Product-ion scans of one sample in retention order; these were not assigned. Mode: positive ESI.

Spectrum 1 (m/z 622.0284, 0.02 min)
"540.0048","1.000" "477.9888","0.177" "558.0163","0.137" "541.0074","0.126" "393.9703","0.074" "475.9940","0.072" "622.0284","0.057" "455.9868","0.050" "478.9839","0.034" "415.9722","0.022"

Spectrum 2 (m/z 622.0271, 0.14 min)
"540.0048","1.000" "477.9881","0.177" "558.0158","0.153" "541.0049","0.110" "455.9866","0.097" "393.9699","0.074" "475.9922","0.059" "622.0315","0.051" "415.9734","0.038" "478.9803","0.038"

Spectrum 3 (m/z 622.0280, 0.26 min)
"540.0051","1.000" "477.9901","0.195" "558.0143","0.140" "541.0074","0.099" "455.9828","0.081" "475.9894","0.080" "393.9679","0.055" "274.8784","0.025" "290.9290","0.025" "457.9779","0.023"

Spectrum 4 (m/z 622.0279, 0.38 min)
"540.0050","1.000" "477.9890","0.221" "558.0116","0.143" "541.0060","0.121" "475.9920","0.089" "455.9863","0.080" "393.9688","0.074" "622.0292","0.062" "415.9746","0.033" "474.7915","0.023"

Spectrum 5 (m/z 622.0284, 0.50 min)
"540.0051","1.000" "477.9892","0.184" "541.0076","0.122" "558.0149","0.122" "393.9705","0.064" "475.9914","0.062" "455.9859","0.042" "622.0308","0.039" "457.9805","0.037" "181.1583","0.020"

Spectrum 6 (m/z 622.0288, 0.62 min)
"540.0052","1.000" "477.9871","0.283" "558.0118","0.194" "393.9700","0.106" "541.0049","0.084" "484.2032","0.057" "455.6828","0.053" "221.2591","0.052" "525.6559","0.052" "345.0006","0.051"

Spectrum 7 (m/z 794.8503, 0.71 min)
"272.9442","1.000" "226.9513","0.586" "340.9315","0.197" "158.9640","0.129" "90.9764","0.095" "204.9568","0.078" "408.9187","0.053" "386.9240","0.045" "318.9370","0.044" "292.9405","0.024"

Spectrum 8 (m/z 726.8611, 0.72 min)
"272.9442","1.000" "226.9514","0.411" "158.9640","0.130" "90.9764","0.121" "340.9315","0.116" "204.9569","0.089" "318.9369","0.057" "386.9243","0.040" "408.8604","0.016" "408.9115","0.013"

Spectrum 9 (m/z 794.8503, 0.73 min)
"658.8765","1.000" "408.9183","0.762" "726.8734","0.615" "590.8869","0.507" "544.8933","0.332" "612.8828","0.273" "476.9061","0.258" "522.8987","0.248" "272.9438","0.157" "340.9317","0.092"

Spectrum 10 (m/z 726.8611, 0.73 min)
"590.8859","1.000" "408.9182","0.812" "658.8866","0.451" "658.7230","0.321" "476.9038","0.191" "657.8096","0.189" "600.7736","0.184" "544.8961","0.183" "272.9438","0.175" "522.8965","0.172"

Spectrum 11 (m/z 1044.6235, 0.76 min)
"1024.5819","1.000" "1025.5867","0.637" "1006.5712","0.381" "1007.5757","0.287" "1026.5967","0.217" "988.5608","0.162" "989.5638","0.128" "1008.5885","0.100" "970.5496","0.069" "971.5549","0.057"

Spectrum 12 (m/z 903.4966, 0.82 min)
"769.4329","1.000" "770.4360","0.384" "641.3494","0.213" "655.3656","0.107" "885.4844","0.092" "642.3533","0.055" "886.4877","0.048" "785.4304","0.040" "751.4207","0.036"

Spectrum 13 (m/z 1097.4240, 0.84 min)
"993.3597","1.000" "921.3376","0.540" "994.3629","0.401" "922.3425","0.223" "817.2930","0.198" "818.2902","0.060" "1021.3542","0.044" "1079.3997","0.043" "745.2673","0.033" "845.6302","0.017"

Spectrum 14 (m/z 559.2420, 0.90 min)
"429.1727","1.000" "541.2241","0.151" "430.1758","0.134" "412.1438","0.122" "413.1470","0.042" "542.2294","0.036" "411.1642","0.035"

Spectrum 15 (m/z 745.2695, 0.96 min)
"641.2261","1.000" "569.2049","0.594" "642.2299","0.254" "465.1551","0.204" "570.2058","0.191" "669.2174","0.121" "646.7056","0.116" "727.2634","0.086" "722.6536","0.046" "732.6840","0.045"

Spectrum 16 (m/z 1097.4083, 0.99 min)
"993.3604","1.000" "921.3404","0.685" "994.3654","0.533" "817.2964","0.236" "922.3448","0.194" "818.2859","0.092" "384.3947","0.066" "1002.3021","0.056" "663.4912","0.054" "634.5135","0.054"

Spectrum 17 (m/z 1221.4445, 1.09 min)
"221.0914","1.000" "204.0653","0.610" "383.1436","0.400" "263.1016","0.231" "141.0556","0.165" "545.1970","0.108" "109.0289","0.104" "159.0660","0.103" "204.0871","0.102" "246.0767","0.089"

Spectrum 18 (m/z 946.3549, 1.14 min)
"448.1556","1.000" "610.2084","0.452" "786.2771","0.377" "542.2047","0.159" "608.2258","0.148" "770.2770","0.060" "702.2864","0.050" "809.0406","0.046" "862.3915","0.044" "382.6957","0.038"

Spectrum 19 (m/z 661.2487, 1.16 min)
"367.1490","1.000" "529.2015","0.781" "563.2209","0.244" "247.1073","0.123" "229.0964","0.117" "349.1392","0.097" "331.1278","0.090" "643.2316","0.088" "511.1899","0.083" "530.2040","0.083"

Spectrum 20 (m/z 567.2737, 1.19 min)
"567.2758","1.000" "406.2063","0.637" "549.2649","0.332" "388.1963","0.137" "407.2095","0.079" "244.1537","0.078" "124.0870","0.075" "531.2538","0.064" "110.0710","0.048" "230.1023","0.047"

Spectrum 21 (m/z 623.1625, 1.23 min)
"491.1256","1.000" "492.1289","0.172" "540.0050","0.140" "477.9890","0.025" "541.0074","0.025" "558.0132","0.019" "455.9905","0.017" "315.0947","0.017" "398.0105","0.013" "604.2900","0.011"

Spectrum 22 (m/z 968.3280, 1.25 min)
"968.3305","1.000" "808.2549","0.181" "792.2563","0.108" "632.1801","0.082" "170.9435","0.080" "361.1081","0.074" "158.0035","0.058" "847.9380","0.057" "661.4559","0.057" "610.4628","0.053"

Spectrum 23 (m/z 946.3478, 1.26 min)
"448.1554","1.000" "610.2076","0.474" "786.2761","0.463" "542.2070","0.156" "608.2282","0.145" "770.2820","0.089" "702.2808","0.057" "366.1400","0.045"

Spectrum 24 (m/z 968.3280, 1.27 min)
"808.2567","1.000" "809.2590","0.283" "792.2586","0.165" "632.1887","0.125" "793.2657","0.043" "633.1922","0.033" "856.3118","0.024" "664.0370","0.011"

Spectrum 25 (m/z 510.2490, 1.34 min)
"244.1538","1.000" "510.2471","0.694" "245.1573","0.140" "492.2360","0.048" "351.1910","0.030" "122.0706","0.027" "352.1932","0.022" "508.2295","0.020" "303.1903","0.019" "369.2010","0.015"

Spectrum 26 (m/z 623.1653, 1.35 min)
"491.1250","1.000" "492.1282","0.206" "623.1628","0.150" "315.0927","0.076" "314.0849","0.046" "332.0890","0.044" "122.0707","0.029" "525.3967","0.025" "152.0556","0.024" "391.4295","0.019"

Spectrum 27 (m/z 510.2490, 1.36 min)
"244.1537","1.000" "492.2374","0.322" "451.2162","0.102" "245.1575","0.094" "491.2277","0.085" "423.2159","0.073" "447.2349","0.051" "493.2372","0.041" "352.1934","0.035" "226.1449","0.030"

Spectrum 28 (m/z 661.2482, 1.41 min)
"367.1498","1.000" "247.1076","0.525" "349.1382","0.228" "230.0812","0.169" "368.1515","0.153" "229.0973","0.138" "331.1285","0.127" "529.2003","0.107" "332.1129","0.098" "271.1073","0.094"

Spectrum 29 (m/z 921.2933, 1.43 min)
"845.2873","1.000" "846.2902","0.370" "759.2465","0.151" "685.2094","0.072" "683.2332","0.059" "760.2496","0.046"

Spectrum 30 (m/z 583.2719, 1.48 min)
"422.2005","1.000" "583.2747","0.833" "244.1532","0.266" "565.2520","0.194" "423.2028","0.182" "130.0486","0.085" "460.8939","0.073" "520.6892","0.072" "151.1706","0.070" "548.5394","0.069"

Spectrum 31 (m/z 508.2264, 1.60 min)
"244.1540","1.000" "351.1912","0.287" "369.2000","0.108" "327.1924","0.098" "446.2255","0.073" "122.0716","0.066" "273.1815","0.057" "490.2231","0.057" "245.1590","0.051" "303.1938","0.051"

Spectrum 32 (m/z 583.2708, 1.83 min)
"583.2762","1.000" "422.2020","0.772" "244.1541","0.540" "565.2565","0.180" "547.2462","0.122" "423.2049","0.075" "181.2259","0.057" "522.5374","0.053" "510.2925","0.050" "253.8063","0.050"

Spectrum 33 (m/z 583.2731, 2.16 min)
"244.1541","1.000" "583.2778","0.454" "422.2023","0.204" "565.2548","0.160" "245.1572","0.129" "406.2076","0.115" "184.8914","0.076" "122.0709","0.071" "241.7477","0.057" "67.0097","0.057"

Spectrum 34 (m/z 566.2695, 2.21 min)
"547.2431","1.000" "362.1804","0.717" "549.1769","0.689" "548.2604","0.342" "244.1535","0.257" "263.0952","0.217" "549.2612","0.217" "546.2100","0.205" "529.2361","0.144" "264.0986","0.137"

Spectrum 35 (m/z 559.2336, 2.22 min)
"429.1730","1.000" "559.2369","0.977" "430.1760","0.108" "412.1480","0.102" "541.2238","0.096" "122.0714","0.065" "448.8679","0.047" "235.2860","0.045" "167.0932","0.045" "224.9239","0.043"

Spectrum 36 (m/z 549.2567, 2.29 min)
"244.1535","1.000" "388.1939","0.891" "531.2567","0.833" "513.2451","0.461" "406.2066","0.349" "245.1555","0.294" "122.0715","0.260" "226.1447","0.220" "200.0614","0.217" "203.1205","0.215"

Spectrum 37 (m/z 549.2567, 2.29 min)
"531.2559","1.000" "388.1969","0.364" "513.2464","0.345" "532.2561","0.281" "244.1540","0.189" "530.2388","0.172" "370.1848","0.076" "252.0860","0.068" "512.2387","0.059" "456.4777","0.055"

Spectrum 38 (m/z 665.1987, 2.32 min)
"635.7684","1.000" "648.3570","0.738" "636.2709","0.703" "647.1786","0.412" "631.2065","0.330" "635.1833","0.282" "619.1840","0.218" "636.7700","0.202" "632.2081","0.179" "630.3439","0.177"

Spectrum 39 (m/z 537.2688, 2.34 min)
"519.2598","1.000" "244.1539","0.827" "501.2386","0.197" "518.2522","0.153" "519.1911","0.149" "376.1946","0.139" "405.1315","0.118" "245.1563","0.098" "492.2403","0.064" "193.8535","0.064"

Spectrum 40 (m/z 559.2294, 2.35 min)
"559.2351","1.000" "429.1727","0.822" "412.1439","0.106" "541.2260","0.090" "122.0714","0.089" "270.1377","0.062" "124.0865","0.051" "411.1634","0.045" "149.0742","0.043"

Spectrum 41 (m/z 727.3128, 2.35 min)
"244.1539","1.000" "387.2098","0.296" "547.2504","0.193" "245.1586","0.103" "727.3104","0.092" "303.1916","0.067" "273.1809","0.060" "657.8470","0.043" "548.2574","0.043" "492.2956","0.042"

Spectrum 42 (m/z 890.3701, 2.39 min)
"244.1539","1.000" "387.2119","0.405" "547.2483","0.336" "709.2968","0.103" "245.1568","0.098" "548.2507","0.083" "303.1903","0.080" "388.2124","0.078" "273.1805","0.066" "64.9946","0.050"

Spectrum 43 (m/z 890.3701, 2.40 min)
"709.3001","1.000" "871.3546","0.432" "547.2477","0.373" "710.3020","0.298" "872.3578","0.196" "711.3069","0.086" "548.2458","0.067" "873.3617","0.063" "691.2785","0.054" "387.8333","0.041"

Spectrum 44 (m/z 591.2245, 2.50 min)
"461.1622","1.000" "397.2004","0.565" "283.1216","0.438" "527.2632","0.309" "572.3118","0.232" "380.1732","0.141" "573.2154","0.138" "554.2980","0.079" "509.2525","0.078" "265.1107","0.073"

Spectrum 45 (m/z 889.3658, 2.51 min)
"244.1539","1.000" "387.2118","0.398" "547.2484","0.348" "273.1807","0.101" "303.1917","0.090" "709.3008","0.088" "501.2438","0.038" "519.2535","0.034" "529.2405","0.027" "369.2038","0.024"

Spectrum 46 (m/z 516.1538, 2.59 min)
"416.1414","1.000" "315.0940","0.436" "283.1219","0.261" "417.1440","0.151" "370.1357","0.065" "316.0967","0.059" "265.1112","0.035" "284.1251","0.031" "357.1224","0.030" "343.1352","0.028"

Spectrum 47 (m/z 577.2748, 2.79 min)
"532.2973","1.000" "557.3545","0.322" "558.2568","0.280" "515.2825","0.218" "533.3011","0.205" "559.2676","0.188" "473.2350","0.156" "558.3659","0.141" "517.2621","0.102" "443.2460","0.074"

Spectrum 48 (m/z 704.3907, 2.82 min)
"686.3752","1.000" "668.3639","0.435" "684.3607","0.302" "685.3702","0.179" "650.3542","0.116" "666.3495","0.058" "614.3343","0.045" "667.3625","0.038" "632.3420","0.034" "406.2230","0.027"

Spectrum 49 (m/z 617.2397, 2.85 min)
"487.1787","1.000" "599.2270","0.226" "488.1814","0.150" "470.1525","0.122" "416.1413","0.101" "315.0937","0.083" "600.2248","0.056" "283.1221","0.045" "469.1680","0.042" "598.2953","0.024"

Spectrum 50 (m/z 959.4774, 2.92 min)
"905.4521","1.000" "923.4636","0.998" "887.4420","0.888" "941.4791","0.723" "869.4283","0.569" "851.4169","0.385" "503.2491","0.228" "527.2841","0.200" "833.4069","0.196" "485.2381","0.110"

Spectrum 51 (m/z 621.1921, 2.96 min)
"429.1734","1.000" "621.1905","0.468" "430.1761","0.162" "341.0927","0.087" "412.1467","0.055" "462.1570","0.052" "270.1389","0.047" "122.0713","0.046" "411.1636","0.031" "281.1054","0.025"

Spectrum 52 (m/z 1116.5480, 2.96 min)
"436.1810","1.000" "418.1696","0.807" "292.1394","0.447" "368.1547","0.395" "400.1573","0.367" "410.1654","0.354" "1044.4923","0.301" "454.1903","0.300" "472.2010","0.282" "1080.5116","0.247"

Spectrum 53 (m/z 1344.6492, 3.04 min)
"1308.6205","1.000" "1290.6093","0.967" "1272.5991","0.659" "1326.6300","0.433" "1254.5884","0.284" "1062.5115","0.166" "1080.5187","0.142" "1236.5759","0.126" "1309.6249","0.097" "1044.4978","0.072"

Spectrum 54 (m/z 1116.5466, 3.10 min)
"1080.5188","1.000" "1062.5082","0.838" "1098.5303","0.558" "1044.4963","0.322" "1026.4846","0.124" "1008.4760","0.046" "1097.5424","0.028" "1079.4933","0.026" "1061.4933","0.019" "790.3800","0.018"

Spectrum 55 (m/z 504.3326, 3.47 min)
"441.2320","1.000" "459.2803","0.950" "487.2373","0.720" "472.2531","0.646" "454.2415","0.437" "235.1171","0.416" "279.1433","0.270" "460.2834","0.261" "323.1696","0.229" "442.2345","0.225"

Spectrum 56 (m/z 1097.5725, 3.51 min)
"1060.5876","1.000" "1078.5677","0.952" "989.5058","0.832" "1025.5342","0.830" "1043.5474","0.806" "1007.5206","0.799" "1061.5790","0.784" "1062.5250","0.758" "971.4984","0.748" "1079.5710","0.747"

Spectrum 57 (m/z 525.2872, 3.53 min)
"525.2870","1.000"

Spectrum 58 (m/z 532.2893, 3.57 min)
"514.3531","1.000" "182.1534","0.755" "512.3429","0.360" "388.3199","0.291" "496.3467","0.083" "486.2705","0.077" "390.2988","0.075" "513.3344","0.074" "514.2664","0.065" "487.2330","0.053"

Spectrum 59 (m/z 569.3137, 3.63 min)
"569.3133","1.000" "551.2442","0.008"

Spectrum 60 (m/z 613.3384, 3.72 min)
"613.3393","1.000" "611.3198","0.006"

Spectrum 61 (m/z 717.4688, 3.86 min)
"657.3652","1.000" "464.2631","0.663" "420.2368","0.463" "717.4745","0.422" "715.3702","0.334" "658.3685","0.326" "647.4238","0.084" "659.3709","0.066" "641.3776","0.042" "700.3987","0.034"

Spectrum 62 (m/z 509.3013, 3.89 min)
"451.2514","1.000" "494.3287","0.627" "465.2577","0.416"

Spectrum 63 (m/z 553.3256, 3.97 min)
"553.3185","1.000" "495.2771","0.035"

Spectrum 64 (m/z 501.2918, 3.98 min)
"265.1115","1.000" "483.2802","0.362" "482.2745","0.318" "220.0900","0.313" "455.2897","0.285" "481.2648","0.262" "501.2844","0.232" "482.3255","0.149" "247.1026","0.111" "481.1993","0.106"

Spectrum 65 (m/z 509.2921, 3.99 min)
"509.2920","1.000" "465.2640","0.011"

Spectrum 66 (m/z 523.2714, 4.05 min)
"465.2666","1.000" "523.2704","0.440" "461.2222","0.084" "466.2699","0.061" "421.2402","0.017"

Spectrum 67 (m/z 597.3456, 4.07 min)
"597.3445","1.000"

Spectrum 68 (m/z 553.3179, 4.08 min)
"553.3185","1.000" "509.2913","0.011"

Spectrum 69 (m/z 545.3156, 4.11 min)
"526.3179","1.000" "527.3065","0.919" "482.3258","0.364" "526.2438","0.296" "525.2590","0.250" "528.3279","0.205" "444.1794","0.178" "527.2398","0.157" "525.3288","0.139" "500.2828","0.118"

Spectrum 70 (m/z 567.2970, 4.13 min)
"509.2923","1.000" "567.2967","0.501" "510.2955","0.069" "465.2663","0.019"

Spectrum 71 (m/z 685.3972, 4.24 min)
"685.3963","1.000"

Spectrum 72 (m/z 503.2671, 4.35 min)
"427.2516","1.000" "455.2464","0.507" "306.1879","0.367" "428.2546","0.302" "456.2495","0.169" "357.1832","0.127" "189.1130","0.092" "249.1344","0.091" "237.1301","0.085" "457.2597","0.072"

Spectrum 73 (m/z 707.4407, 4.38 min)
"663.4147","1.000" "691.4105","0.939" "619.3878","0.927" "513.3255","0.566" "425.2729","0.510" "327.1999","0.507" "283.1746","0.500" "469.2997","0.489" "371.2262","0.471" "381.2472","0.459"

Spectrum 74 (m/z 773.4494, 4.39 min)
"773.4486","1.000"

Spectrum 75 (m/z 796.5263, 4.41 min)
"751.4676","1.000" "752.4709","0.506" "753.4744","0.147" "733.4576","0.045" "707.4409","0.028" "663.4159","0.026" "734.4623","0.021" "754.4770","0.020" "371.2272","0.019" "415.2530","0.018"

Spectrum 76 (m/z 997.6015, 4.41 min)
"865.5562","1.000" "866.5593","0.442" "464.2638","0.112" "420.2375","0.073" "867.5623","0.067" "465.2670","0.023" "997.5992","0.017" "421.2413","0.012"

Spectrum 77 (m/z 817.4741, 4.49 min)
"817.4754","1.000"

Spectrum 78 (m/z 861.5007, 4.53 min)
"861.5014","1.000"

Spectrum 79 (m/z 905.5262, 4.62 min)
"905.5272","1.000"

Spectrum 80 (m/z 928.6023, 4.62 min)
"883.5452","1.000" "884.5486","0.584" "885.5566","0.191" "839.5191","0.048" "886.5641","0.042" "865.5350","0.036" "795.4969","0.034" "840.5235","0.028" "513.3268","0.026" "557.3517","0.025"

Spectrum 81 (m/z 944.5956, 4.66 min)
"927.5897","1.000" "907.5326","0.335" "773.4485","0.322" "908.5339","0.263" "897.5270","0.252" "906.5301","0.179" "909.5487","0.124" "925.5209","0.121" "898.5348","0.101" "905.5288","0.090"

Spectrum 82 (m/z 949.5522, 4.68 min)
"949.5532","1.000"

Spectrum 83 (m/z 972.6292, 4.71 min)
"927.5717","1.000" "928.5751","0.655" "929.5935","0.252" "931.5047","0.106" "883.5466","0.083" "930.6042","0.065" "861.5005","0.062" "839.5181","0.061" "645.4026","0.056" "557.3536","0.054"

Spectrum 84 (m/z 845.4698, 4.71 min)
"845.4691","1.000" "773.4485","0.284" "843.4543","0.054" "729.4217","0.025" "787.4301","0.018" "774.4520","0.015" "711.4120","0.013" "730.4256","0.009" "801.4401","0.006" "755.4334","0.005"

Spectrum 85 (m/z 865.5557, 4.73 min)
"420.2372","1.000" "464.2635","0.901" "865.5560","0.481" "465.2666","0.209" "421.2405","0.160" "302.2110","0.055" "466.2692","0.027" "422.2433","0.015" "360.2166","0.014" "643.4288","0.012"

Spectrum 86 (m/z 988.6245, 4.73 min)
"972.6052","1.000" "971.4958","0.287" "817.4711","0.247" "951.5565","0.161" "950.5627","0.151" "949.5504","0.088" "818.4791","0.069" "952.5605","0.067" "799.4688","0.066" "969.5077","0.038"

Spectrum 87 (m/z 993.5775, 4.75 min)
"993.5802","1.000"

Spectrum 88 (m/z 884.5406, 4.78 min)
"841.4380","1.000" "867.5195","0.528" "849.5037","0.376" "729.4204","0.140" "767.4390","0.129" "838.4736","0.113" "641.3723","0.110" "839.4211","0.104" "865.4559","0.099" "685.3980","0.098"

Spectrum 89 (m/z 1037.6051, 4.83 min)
"1037.6056","1.000" "996.5924","0.006"

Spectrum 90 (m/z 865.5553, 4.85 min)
"464.2632","1.000" "420.2370","0.989" "865.5557","0.078" "465.2664","0.077" "302.2104","0.062" "421.2411","0.052" "863.5060","0.022" "831.4656","0.014" "390.2292","0.014" "360.2166","0.012"

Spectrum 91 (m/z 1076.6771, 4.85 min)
"1060.6591","1.000" "1059.5723","0.505" "905.5265","0.351" "1037.5986","0.144" "1061.6580","0.120" "1057.5660","0.119" "1038.6094","0.106" "906.5299","0.099" "1074.5582","0.086" "1058.5576","0.070"

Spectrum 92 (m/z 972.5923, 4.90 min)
"929.4905","1.000" "937.5571","0.464" "955.5711","0.458" "938.5579","0.435" "930.4911","0.385" "956.5778","0.301" "931.5060","0.284" "939.5645","0.192" "855.4930","0.167" "957.5906","0.099"

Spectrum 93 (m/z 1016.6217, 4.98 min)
"973.5161","1.000" "999.5983","0.215" "997.5393","0.156" "969.5408","0.140" "981.5823","0.137" "899.5145","0.124" "971.5136","0.104" "996.5416","0.091" "998.5399","0.080" "979.5306","0.078"

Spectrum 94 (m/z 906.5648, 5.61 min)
"871.5240","1.000" "872.5273","0.563" "891.4767","0.223" "873.5375","0.111" "847.4409","0.104" "853.5128","0.071" "887.4672","0.067" "848.4401","0.050" "888.4867","0.047" "889.5127","0.040"

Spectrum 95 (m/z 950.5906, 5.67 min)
"915.5509","1.000" "916.5541","0.610" "891.4688","0.262" "935.5034","0.227" "931.4966","0.176" "917.5609","0.156" "892.4738","0.118" "932.5059","0.097" "897.5405","0.075" "893.4658","0.063"

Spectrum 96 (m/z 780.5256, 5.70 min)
"455.2841","1.000" "737.3918","0.410" "456.2873","0.359" "397.2422","0.326" "513.3273","0.200" "723.4044","0.176" "309.1901","0.175" "763.4927","0.153" "764.4924","0.143" "735.4145","0.143"

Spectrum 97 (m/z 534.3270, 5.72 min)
"499.2906","1.000" "517.3030","0.287" "500.2941","0.174" "515.2854","0.118" "475.2881","0.105" "470.2473","0.076" "424.2416","0.069" "518.3047","0.065" "473.3119","0.050" "411.2377","0.046"

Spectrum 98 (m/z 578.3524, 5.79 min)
"519.3136","1.000" "513.2689","0.850" "543.3154","0.645" "467.2632","0.526" "559.3066","0.410" "514.2729","0.312"

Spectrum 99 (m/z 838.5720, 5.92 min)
"779.4387","1.000" "819.4685","0.697" "803.4481","0.452" "821.4489","0.431" "780.4445","0.405" "820.4855","0.376" "795.4340","0.319" "822.5651","0.290" "597.3458","0.216" "685.3961","0.209"

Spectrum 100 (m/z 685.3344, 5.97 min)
"627.3340","1.000" "685.3363","0.638" "667.3279","0.143" "628.3392","0.028" "583.3082","0.020"

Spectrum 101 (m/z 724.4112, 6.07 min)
"689.3729","1.000" "643.3671","0.730" "667.4221","0.512" "704.4007","0.489" "707.4283","0.479" "705.3904","0.380" "349.2001","0.349" "665.4081","0.335" "305.1736","0.252" "651.3990","0.237"

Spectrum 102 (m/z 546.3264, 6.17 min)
"527.2843","1.000" "528.2883","0.654" "481.2791","0.378" "513.3052","0.359" "437.2530","0.233" "483.2574","0.224" "482.2821","0.189" "363.2159","0.132" "531.3152","0.130" "529.2961","0.123"

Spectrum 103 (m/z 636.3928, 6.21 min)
"601.3577","1.000" "571.3105","0.544" "525.3049","0.302" "602.3616","0.223" "363.2160","0.222" "619.3716","0.221" "509.2716","0.203" "572.3141","0.189" "577.3558","0.136" "319.1901","0.131"

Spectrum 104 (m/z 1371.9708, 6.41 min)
"135.1167","1.000" "121.1011","0.922" "95.0853","0.766" "145.1012","0.748" "133.1010","0.744" "147.1168","0.693" "107.0853","0.682" "131.0854","0.625" "81.0696","0.624" "249.1844","0.611"

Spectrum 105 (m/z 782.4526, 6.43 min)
"747.4155","1.000" "748.4189","0.898" "363.2162","0.492" "275.1639","0.466" "319.1899","0.362" "702.4134","0.260" "749.4240","0.259" "364.2193","0.255" "725.4653","0.251" "701.4105","0.242"

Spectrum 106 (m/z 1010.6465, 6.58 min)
"951.5107","1.000" "991.5461","0.721" "974.6197","0.532" "952.5157","0.472" "992.5955","0.363" "956.6082","0.309" "965.5628","0.194" "993.5667","0.163" "953.5092","0.140" "950.5308","0.138"

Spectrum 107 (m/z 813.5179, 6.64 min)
"813.5161","1.000" "797.4535","0.021" "811.5040","0.012" "795.4103","0.011" "769.4402","0.008" "755.3782","0.007" "753.4639","0.007" "679.4200","0.005"

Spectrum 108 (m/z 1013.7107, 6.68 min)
"315.2318","1.000" "135.1168","0.989" "121.1011","0.984" "133.0860","0.781" "145.1012","0.702" "133.1009","0.688" "95.0853","0.684" "187.1480","0.668" "223.1688","0.621" "119.0853","0.617"

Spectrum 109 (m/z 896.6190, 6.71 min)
"455.2849","1.000" "861.4849","0.431" "456.2890","0.373" "397.2438","0.332" "862.4855","0.326" "843.4737","0.214" "513.3255","0.193" "309.1916","0.164" "879.4813","0.156" "845.4698","0.152"

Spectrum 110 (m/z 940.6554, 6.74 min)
"499.3107","1.000" "905.5112","0.798" "906.5070","0.575" "500.3152","0.441" "441.2682","0.340" "923.4926","0.251" "887.5033","0.235" "557.3540","0.226" "897.5040","0.195" "889.4990","0.169"

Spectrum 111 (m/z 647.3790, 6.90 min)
"627.3155","1.000" "629.4597","0.375" "587.3423","0.370" "628.3162","0.355" "629.3703","0.294" "552.3837","0.275" "582.3892","0.235" "630.4494","0.228" "589.3124","0.195" "601.3333","0.140"

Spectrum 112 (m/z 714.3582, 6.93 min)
"274.0678","1.000" "655.3640","0.649" "696.3511","0.475" "256.0572","0.289" "697.3430","0.230" "656.3668","0.174" "695.3577","0.158" "678.3383","0.142" "598.2706","0.141" "661.4186","0.121"

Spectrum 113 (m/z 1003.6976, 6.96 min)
"859.6049","1.000" "877.6157","0.979" "895.6264","0.661" "841.5952","0.621" "878.6212","0.485" "860.6088","0.418" "931.6483","0.404" "949.6566","0.392" "967.6679","0.386" "913.6394","0.379"

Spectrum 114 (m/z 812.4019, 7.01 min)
"794.3936","1.000" "776.3832","0.675" "795.3961","0.454" "758.3725","0.404" "777.3857","0.287" "759.3754","0.172" "520.2010","0.124" "502.1910","0.082" "386.2680","0.081" "796.3997","0.073"

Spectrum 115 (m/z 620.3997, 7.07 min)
"563.3757","1.000" "561.3612","0.156" "555.3140","0.118" "601.3232","0.077" "505.3397","0.073" "585.3657","0.049" "556.3160","0.048" "562.3687","0.047" "603.3693","0.041" "371.2037","0.039"

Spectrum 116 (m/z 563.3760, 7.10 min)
"563.3758","1.000" "545.3696","0.032" "403.2319","0.026" "561.3605","0.023" "527.3582","0.022" "505.3347","0.018" "528.3614","0.016" "546.3720","0.014" "457.2760","0.013" "404.2354","0.011"

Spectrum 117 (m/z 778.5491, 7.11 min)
"279.1792","1.000" "762.5348","0.461" "761.5197","0.413" "337.2205","0.385" "761.3998","0.223" "221.1381","0.197" "776.4069","0.183" "395.2616","0.178" "280.1824","0.164" "760.4040","0.156"

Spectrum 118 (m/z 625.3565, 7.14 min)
"625.3544","1.000" "469.2401","0.039" "595.2538","0.031" "567.3522","0.020" "331.1716","0.018" "509.2716","0.013" "369.1574","0.012" "375.1973","0.010" "347.1667","0.010" "351.1465","0.009"

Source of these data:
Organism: Ostreopsis
MS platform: LTQ Orbitrap Elite
Extract: PPL solid phase extraction at pH 8
Method: HCD 25 fragmentation
Material: culture supernatant
Project: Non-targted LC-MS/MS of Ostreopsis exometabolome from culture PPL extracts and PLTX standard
